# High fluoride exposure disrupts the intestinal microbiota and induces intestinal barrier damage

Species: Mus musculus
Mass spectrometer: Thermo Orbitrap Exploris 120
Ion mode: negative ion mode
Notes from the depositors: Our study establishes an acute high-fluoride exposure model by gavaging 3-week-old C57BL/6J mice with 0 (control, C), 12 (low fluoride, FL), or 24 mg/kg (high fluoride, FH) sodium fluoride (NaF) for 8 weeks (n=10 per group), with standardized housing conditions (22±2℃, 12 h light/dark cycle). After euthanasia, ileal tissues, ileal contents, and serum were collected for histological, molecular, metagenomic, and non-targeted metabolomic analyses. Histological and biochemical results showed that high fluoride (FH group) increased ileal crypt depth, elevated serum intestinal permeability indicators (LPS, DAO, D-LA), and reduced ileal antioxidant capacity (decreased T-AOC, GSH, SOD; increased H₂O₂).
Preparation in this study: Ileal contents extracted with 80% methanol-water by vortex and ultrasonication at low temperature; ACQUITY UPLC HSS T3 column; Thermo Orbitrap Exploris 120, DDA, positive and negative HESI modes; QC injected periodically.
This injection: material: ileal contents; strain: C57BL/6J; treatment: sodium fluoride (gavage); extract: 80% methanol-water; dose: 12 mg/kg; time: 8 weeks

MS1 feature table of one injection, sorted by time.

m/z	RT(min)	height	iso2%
525.251	4.97	6.9e5	-
857.595	4.97	6.5e5	-
301.147	4.97	4.9e5	-
510.184	4.97	4.6e5	-
885.502	4.97	4.2e5	-
509.221	4.98	2.0e6	9
459.272	4.98	9.9e5	-
305.124	4.98	9.5e5	-
459.114	4.98	4.6e5	-
805.558	4.98	3.3e5	-
518.347	4.98	3.2e5	-
632.300	4.98	1.0e6	22
221.085	4.98	9.9e5	-
295.609	4.98	5.1e5	-
571.167	4.98	4.6e5	-
467.264	4.99	2.2e6	-
511.303	4.99	9.4e5	-
313.238	4.99	5.7e5	-
297.615	4.99	5.1e5	-
329.233	4.99	3.3e5	-
661.275	4.99	8.3e5	-
921.484	4.99	3.5e5	-
863.602	4.99	3.2e5	-
525.303	4.99	1.7e6	-
571.236	4.99	8.1e5	-
234.819	4.99	7.9e5	-
316.778	4.99	6.8e5	-
594.241	4.99	4.5e5	-
115.920	5.00	2.8e6	-
552.331	5.00	8.9e5	-
509.311	5.00	5.0e5	-
608.424	5.00	3.4e5	-
501.321	5.01	1.6e6	-
448.306	5.01	1.1e6	-
417.104	5.01	5.4e5	-
417.278	5.01	3.7e5	-
362.290	5.01	9.8e5	-
505.316	5.01	6.0e5	20
352.262	5.01	3.6e5	-
483.273	5.02	1.4e6	-
526.321	5.02	1.4e6	-
620.289	5.02	2.5e6	14
349.214	5.02	1.6e6	27
433.259	5.02	8.8e5	-
556.340	5.02	6.9e5	38
598.250	5.02	3.5e5	-
879.596	5.02	3.4e5	-
513.288	5.03	1.7e6	-
517.316	5.03	1.7e6	-
928.650	5.03	6.8e5	-
305.626	5.03	3.8e5	-
401.164	5.04	4.1e5	-
530.287	5.05	2.4e6	-
293.178	5.05	2.2e6	-
377.232	5.05	5.6e5	-
473.326	5.05	4.7e5	-
538.352	5.05	8.4e5	-
483.311	5.05	6.4e5	-
283.068	5.05	5.7e5	-
539.357	5.05	4.9e5	-
465.320	5.06	6.0e5	-
448.216	5.06	5.1e5	-
487.246	5.06	4.1e5	-
617.344	5.06	3.7e5	-
493.336	5.06	3.3e5	-
851.543	5.06	3.2e5	-
531.332	5.06	2.6e6	6
907.593	5.06	1.6e6	23
622.335	5.06	6.3e5	-
567.293	5.06	6.0e5	-
374.200	5.06	5.5e5	-
893.613	5.06	5.3e5	-
652.280	5.06	5.0e5	-
944.623	5.06	4.2e5	-
754.199	5.06	3.5e5	-
507.205	5.07	2.7e6	11
590.324	5.07	1.7e6	33
389.269	5.07	1.6e6	-
797.557	5.07	1.1e6	-
425.246	5.07	8.7e5	36
937.570	5.07	5.7e5	-
416.291	5.07	3.4e5	-
816.569	5.07	1.9e6	-
489.194	5.07	4.3e5	-
453.326	5.07	3.9e5	-
423.274	5.08	3.2e5	-
435.333	5.09	2.4e6	-
721.525	5.09	2.6e6	11
413.163	5.09	2.5e6	7
349.214	5.09	2.3e6	31
381.225	5.09	7.2e5	-
432.137	5.09	6.1e5	31
461.168	5.09	6.0e5	-
398.200	5.09	5.0e5	-
476.076	5.09	4.4e5	-
917.474	5.09	4.3e5	-
457.295	5.09	3.4e5	-
627.483	5.09	3.2e5	-
499.200	5.10	1.0e6	-
474.079	5.10	4.8e5	-
383.190	5.10	4.4e5	-
311.222	5.10	2.8e6	-
359.224	5.10	5.7e5	-
467.313	5.10	5.6e5	-
293.211	5.10	3.7e5	-
384.220	5.11	7.2e5	-
503.300	5.11	4.1e5	-
785.556	5.11	3.4e5	-
879.596	5.11	5.7e5	-
447.311	5.12	1.9e6	-
281.248	5.12	7.2e5	-
493.316	5.12	7.6e5	-
385.222	5.13	6.9e5	-
541.283	5.13	5.2e5	-
799.571	5.13	1.2e6	14
565.249	5.13	6.9e5	-
539.213	5.13	3.4e5	-
511.273	5.14	1.3e6	-
491.210	5.14	1.0e6	-
427.261	5.14	8.0e5	-
783.576	5.14	7.1e5	-
511.327	5.14	5.0e5	-
509.221	5.14	4.2e5	-
645.494	5.14	1.0e6	-
407.189	5.14	7.8e5	-
459.271	5.14	7.1e5	-
723.320	5.14	5.0e5	-
379.178	5.14	3.3e5	-
421.295	5.15	2.2e6	-
309.206	5.15	1.0e6	-
277.770	5.15	1.0e6	-
205.839	5.15	6.8e5	-
457.272	5.15	5.0e5	-
781.561	5.15	4.2e5	-
281.764	5.15	4.1e5	-
526.304	5.15	3.2e5	-
444.086	5.16	1.6e6	-
563.231	5.16	1.1e6	-
797.558	5.16	5.9e5	-
489.194	5.16	4.6e5	-
524.232	5.16	4.5e5	-
241.793	5.16	3.7e5	-
499.281	5.16	3.5e5	-
405.264	5.16	1.4e6	-
590.286	5.16	1.0e6	-
509.311	5.16	6.0e5	-
279.767	5.17	9.1e5	-
784.387	5.17	4.7e5	-
764.550	5.17	3.4e5	-
442.089	5.18	1.5e6	-
552.330	5.18	3.6e5	-
400.147	5.18	2.8e6	32
473.326	5.18	1.1e6	-
227.107	5.18	7.0e5	-
207.836	5.18	5.7e5	-
446.083	5.18	4.7e5	-
589.283	5.18	2.6e6	-
460.306	5.18	6.6e5	-
524.172	5.18	3.5e5	-
487.342	5.19	1.3e6	-
495.332	5.19	8.5e5	-
199.851	5.19	6.9e5	-
646.426	5.19	3.7e5	-
420.249	5.19	3.6e5	-
453.231	5.20	4.3e5	-
512.299	5.20	1.5e6	-
192.928	5.20	8.7e5	-
321.207	5.20	3.6e5	-
485.290	5.21	1.7e6	-
160.935	5.21	4.6e5	-
116.932	5.21	4.4e5	-
111.020	5.21	3.2e5	-
429.178	5.22	6.5e5	-
449.253	5.22	4.2e5	-
570.304	5.22	3.5e5	-
479.337	5.22	3.2e5	-
917.474	5.22	5.7e5	14
387.253	5.22	4.0e5	-
283.191	5.23	5.4e5	-
433.259	5.23	4.5e5	-
239.128	5.24	1.5e6	-
596.322	5.24	6.2e5	-
218.852	5.24	5.2e5	-
404.327	5.24	3.6e5	-
349.214	5.25	6.2e5	-
539.323	5.25	4.8e5	-
413.163	5.25	4.0e5	-
194.924	5.25	3.9e5	-
487.306	5.25	5.7e5	-
489.322	5.26	3.8e5	-
333.207	5.26	5.7e5	-
538.319	5.27	1.6e6	-
531.331	5.27	1.1e6	-
485.326	5.27	9.6e5	-
437.349	5.27	5.9e5	-
458.287	5.27	9.3e5	-
194.082	5.28	2.4e6	-
388.306	5.28	9.1e5	-
378.277	5.28	6.9e5	33
354.264	5.28	5.0e5	-
